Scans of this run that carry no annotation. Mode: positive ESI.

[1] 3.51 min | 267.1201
84.0810 / 4, 176.9301 / 3, 196.9923 / 3, 204.1741 / 4, 267.1199 / 100

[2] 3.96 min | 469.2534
64.0243 / 6, 151.8202 / 7, 159.1158 / 7, 166.0861 / 8, 246.7286 / 7, 345.1440 / 100, 345.1803 / 7, 469.2485 / 98

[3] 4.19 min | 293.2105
67.0546 / 35, 79.0543 / 17, 81.0699 / 65, 83.0855 / 26, 95.0856 / 41, 107.0854 / 17, 109.1011 / 29, 121.1014 / 40, 145.1012 / 26, 149.0959 / 32, 151.1118 / 41, 168.1019 / 25, 275.2005 / 38, 293.2093 / 100

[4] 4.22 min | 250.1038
69.0703 / 16, 134.0464 / 2, 162.0443 / 4, 165.0230 / 4, 182.0496 / 100, 194.0490 / 17, 205.0497 / 8

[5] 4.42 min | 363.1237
261.1479 / 16, 283.1302 / 24, 291.2303 / 4, 363.1234 / 100

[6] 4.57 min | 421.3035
69.0960 / 1, 76.9093 / 1, 97.0055 / 1, 103.0427 / 1, 114.0063 / 1, 147.8170 / 1, 148.0732 / 1, 169.9450 / 1, 173.1321 / 1, 175.1481 / 2, 237.1891 / 1, 315.1670 / 30, 316.1723 / 2, 421.3034 / 100

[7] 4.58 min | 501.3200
53.0271 / 5, 68.0258 / 5, 478.2243 / 11, 501.3192 / 100

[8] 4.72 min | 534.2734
123.0109 / 7, 274.8041 / 7, 342.2106 / 7, 347.6850 / 7, 411.2231 / 7, 429.2309 / 9, 447.2411 / 37, 465.2523 / 100, 466.2550 / 14

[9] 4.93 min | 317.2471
81.0703 / 10, 93.0702 / 22, 95.0859 / 10, 107.0862 / 25, 109.1017 / 20, 119.0857 / 10, 121.1018 / 11, 135.1174 / 32, 147.1174 / 21, 149.1326 / 45, 175.1497 / 8, 281.2284 / 12, 299.2372 / 41, 317.2509 / 100

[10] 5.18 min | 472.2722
80.9479 / 34, 386.0278 / 6, 413.2379 / 21, 423.8995 / 8, 431.2445 / 84, 432.2501 / 10, 449.2570 / 100, 450.2586 / 10

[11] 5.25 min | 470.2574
80.9481 / 3, 182.0313 / 2, 429.2303 / 31, 430.2350 / 2, 447.2414 / 100, 448.2448 / 15

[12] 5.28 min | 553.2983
148.0730 / 27, 202.0836 / 100, 203.0865 / 2, 327.1682 / 22

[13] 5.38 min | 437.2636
57.0818 / 4, 93.0702 / 5, 95.0861 / 6, 109.1011 / 7, 136.8673 / 5, 160.1333 / 5, 185.1328 / 5, 187.1479 / 10, 416.3591 / 6, 419.2955 / 7, 437.2593 / 100

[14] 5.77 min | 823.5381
91.9094 / 6, 109.0949 / 4, 117.8760 / 5, 123.0068 / 4, 133.1183 / 4, 379.9615 / 5, 395.2242 / 4, 413.2366 / 53, 431.2458 / 62, 432.2509 / 7, 449.2569 / 100, 450.2632 / 7, 467.2664 / 20, 776.7032 / 5

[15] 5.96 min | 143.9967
56.9653 / 4, 60.9582 / 11, 62.9294 / 14, 70.0130 / 8, 79.0180 / 44, 84.9598 / 45, 88.0232 / 12, 97.0073 / 2, 102.9703 / 7, 103.9555 / 14, 120.0237 / 10, 120.9653 / 7, 121.9661 / 100, 122.0191 / 35

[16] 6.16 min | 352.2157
53.0287 / 6, 85.0332 / 6, 148.1582 / 7, 176.9471 / 7, 293.1805 / 8, 311.1879 / 100, 312.1932 / 11, 329.2000 / 93

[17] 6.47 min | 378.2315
319.1937 / 10, 337.2046 / 100, 338.2083 / 8, 355.2149 / 17

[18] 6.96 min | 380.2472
123.0441 / 4, 203.1431 / 3, 232.9723 / 3, 242.9451 / 3, 321.2097 / 52, 322.2165 / 5, 338.1852 / 4, 339.1855 / 6, 339.2211 / 100, 340.2240 / 11, 357.2318 / 49

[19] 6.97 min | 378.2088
84.0257 / 3, 123.0442 / 6, 140.9618 / 4, 266.0278 / 3, 333.1505 / 5, 335.1665 / 39, 337.1812 / 100, 338.1849 / 18, 347.3723 / 4, 355.1931 / 46, 366.7846 / 3

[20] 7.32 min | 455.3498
52.9296 / 5, 87.0899 / 8, 95.1330 / 7, 135.8823 / 7, 165.0917 / 12, 409.1977 / 8, 441.8756 / 7, 455.3525 / 100

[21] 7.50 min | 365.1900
70.9030 / 6, 122.9813 / 6, 135.0058 / 7, 218.7566 / 6, 255.7942 / 7, 281.1193 / 34, 299.1293 / 9, 301.1456 / 100, 302.1480 / 6, 319.1567 / 48

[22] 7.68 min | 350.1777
69.9008 / 5, 135.8399 / 6, 305.1190 / 6, 307.1350 / 37, 309.1499 / 100, 327.1612 / 62

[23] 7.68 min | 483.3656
51.9351 / 5, 74.0690 / 7, 115.0365 / 52, 152.8783 / 8, 160.1179 / 7, 169.9883 / 7, 192.1933 / 7, 464.9343 / 7, 483.3678 / 100

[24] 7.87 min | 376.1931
72.9374 / 2, 237.0566 / 2, 331.1350 / 7, 333.1511 / 17, 334.1714 / 3, 335.1664 / 100, 336.1696 / 10

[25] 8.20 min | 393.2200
72.9376 / 4, 307.1350 / 20, 309.1503 / 30, 310.1524 / 3, 311.1662 / 26, 312.1691 / 3, 325.1464 / 4, 327.1606 / 16, 328.1809 / 4, 329.1770 / 100, 330.1815 / 13, 345.2663 / 3, 347.1880 / 43, 352.1940 / 4

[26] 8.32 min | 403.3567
123.0439 / 100, 124.9461 / 3, 126.1143 / 3, 134.0081 / 3, 218.0491 / 3, 321.2114 / 7, 322.2109 / 4, 339.2194 / 21, 403.3583 / 12

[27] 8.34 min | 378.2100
72.9373 / 4, 90.9479 / 4, 333.1511 / 10, 335.1664 / 51, 336.1704 / 3, 337.1821 / 100, 338.1866 / 11, 353.1765 / 3, 355.1932 / 66, 356.1950 / 8, 378.2076 / 3

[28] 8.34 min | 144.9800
62.9294 / 18, 103.9555 / 13, 120.9650 / 2, 121.9661 / 100, 144.9827 / 4

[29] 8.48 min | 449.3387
50.0698 / 5, 111.8516 / 7, 140.9649 / 7, 242.2746 / 10, 286.0363 / 9, 449.3376 / 100

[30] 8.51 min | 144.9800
62.9294 / 19, 103.9555 / 12, 120.9648 / 2, 121.9661 / 100, 144.9825 / 4

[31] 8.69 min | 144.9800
62.9294 / 20, 103.9554 / 10, 120.9648 / 3, 121.9660 / 100, 144.9820 / 4

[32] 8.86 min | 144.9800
62.9294 / 21, 103.9555 / 12, 120.9649 / 3, 121.9661 / 100, 144.9821 / 4

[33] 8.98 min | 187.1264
83.0858 / 29, 88.0217 / 71, 100.0344 / 7, 122.9643 / 100, 145.9802 / 13, 154.9548 / 11

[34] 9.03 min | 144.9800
62.9294 / 21, 103.9556 / 14, 120.9649 / 5, 121.9661 / 100, 122.9639 / 2, 144.9818 / 3

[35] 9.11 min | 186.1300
79.9913 / 4, 88.0217 / 15, 120.9650 / 20, 122.9645 / 38, 122.9725 / 5, 145.9805 / 5, 154.9540 / 7, 186.1276 / 100

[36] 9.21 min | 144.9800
62.9294 / 19, 103.9554 / 14, 120.9650 / 4, 121.9661 / 100, 122.9641 / 2, 144.9821 / 4

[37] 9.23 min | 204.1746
72.9372 / 9, 90.9477 / 3, 113.9637 / 100, 131.9742 / 38, 154.9900 / 9, 204.1746 / 40

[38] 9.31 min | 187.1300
83.0857 / 8, 88.0216 / 73, 100.0339 / 9, 122.9642 / 100, 145.9802 / 15, 169.0489 / 8

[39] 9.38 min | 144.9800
62.9294 / 18, 103.9555 / 15, 120.9649 / 4, 121.9661 / 100, 144.9819 / 4

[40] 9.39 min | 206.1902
113.9638 / 9, 115.9640 / 75, 116.0529 / 3, 131.9746 / 2, 133.9745 / 20, 156.9915 / 2, 165.9913 / 2, 184.0011 / 8, 206.1902 / 100

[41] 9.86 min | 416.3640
62.9618 / 4, 77.9121 / 5, 99.9537 / 6, 150.0675 / 23, 151.0753 / 100, 152.0822 / 6, 159.9711 / 7, 191.1067 / 25, 407.7404 / 7, 416.3644 / 59

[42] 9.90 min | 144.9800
62.9294 / 18, 103.9554 / 12, 120.9650 / 4, 121.9661 / 100, 144.9823 / 5

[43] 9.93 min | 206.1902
115.9641 / 62, 116.9718 / 3, 133.9747 / 17, 165.9914 / 3, 184.0017 / 8, 206.1904 / 100

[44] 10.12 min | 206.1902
68.8900 / 2, 92.8938 / 2, 115.9641 / 66, 133.9746 / 21, 156.9908 / 4, 165.9911 / 3, 184.0013 / 8, 206.1904 / 100

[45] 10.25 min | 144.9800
62.9294 / 19, 103.9556 / 11, 120.9647 / 3, 121.9661 / 100

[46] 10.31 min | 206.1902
101.8706 / 2, 115.9640 / 70, 116.9719 / 4, 124.0523 / 2, 133.9744 / 21, 165.9913 / 4, 184.0020 / 4, 206.1903 / 100

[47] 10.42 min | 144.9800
62.9294 / 21, 103.9555 / 15, 120.9645 / 2, 121.9661 / 100, 144.9820 / 5

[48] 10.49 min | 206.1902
112.0043 / 2, 115.9642 / 62, 133.9746 / 14, 184.0016 / 11, 206.1902 / 100

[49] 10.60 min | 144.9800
62.9295 / 20, 103.9555 / 14, 120.9650 / 3, 121.9661 / 100

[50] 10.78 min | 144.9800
62.9294 / 19, 103.9556 / 13, 120.9647 / 2, 121.9660 / 100

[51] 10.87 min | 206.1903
115.9641 / 46, 133.9745 / 17, 184.0010 / 3, 201.0052 / 2, 206.1904 / 100

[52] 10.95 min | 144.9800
62.9294 / 20, 86.0382 / 2, 103.9559 / 15, 120.9650 / 3, 121.9662 / 100, 144.9821 / 3

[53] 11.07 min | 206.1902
66.0533 / 2, 69.0887 / 2, 77.8972 / 2, 88.8631 / 2, 94.0645 / 2, 115.9640 / 45, 116.9724 / 2, 128.1059 / 2, 133.9746 / 16, 156.9915 / 2, 184.0022 / 3, 206.1906 / 100

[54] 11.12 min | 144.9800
62.9295 / 18, 103.9557 / 14, 121.9662 / 100

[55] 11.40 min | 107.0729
57.9746 / 5, 58.0798 / 5, 70.9871 / 7, 79.0545 / 7, 92.0493 / 6, 107.0731 / 100

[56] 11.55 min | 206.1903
90.1054 / 2, 115.9640 / 49, 133.9746 / 12, 134.0967 / 2, 165.9915 / 2, 184.0010 / 3, 206.1904 / 100

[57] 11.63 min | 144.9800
62.9294 / 16, 103.9557 / 12, 121.9662 / 100, 144.9824 / 3

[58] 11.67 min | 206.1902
115.9641 / 67, 116.9727 / 2, 133.9748 / 22, 165.9913 / 3, 184.0014 / 9, 202.7710 / 2, 206.1902 / 100

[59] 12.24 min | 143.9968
62.9295 / 11, 78.9972 / 4, 84.9598 / 100, 97.0077 / 15, 102.0130 / 4, 102.9480 / 3, 102.9701 / 16, 103.9555 / 5, 120.0236 / 41, 120.9652 / 7, 120.9808 / 6, 121.9661 / 49, 122.0192 / 67

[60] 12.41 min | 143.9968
83.9300 / 4, 84.9598 / 100, 97.0076 / 8, 102.9482 / 5, 102.9703 / 19, 120.0236 / 29, 120.9807 / 5, 121.9661 / 9, 122.0192 / 38, 125.9642 / 4, 126.9553 / 4

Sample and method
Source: Rattus
Mass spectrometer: Q Exactive
Preparation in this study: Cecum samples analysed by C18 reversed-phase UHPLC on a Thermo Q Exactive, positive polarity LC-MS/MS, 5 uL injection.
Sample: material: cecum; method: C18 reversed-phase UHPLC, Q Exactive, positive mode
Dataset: SEED - Rat Cecum
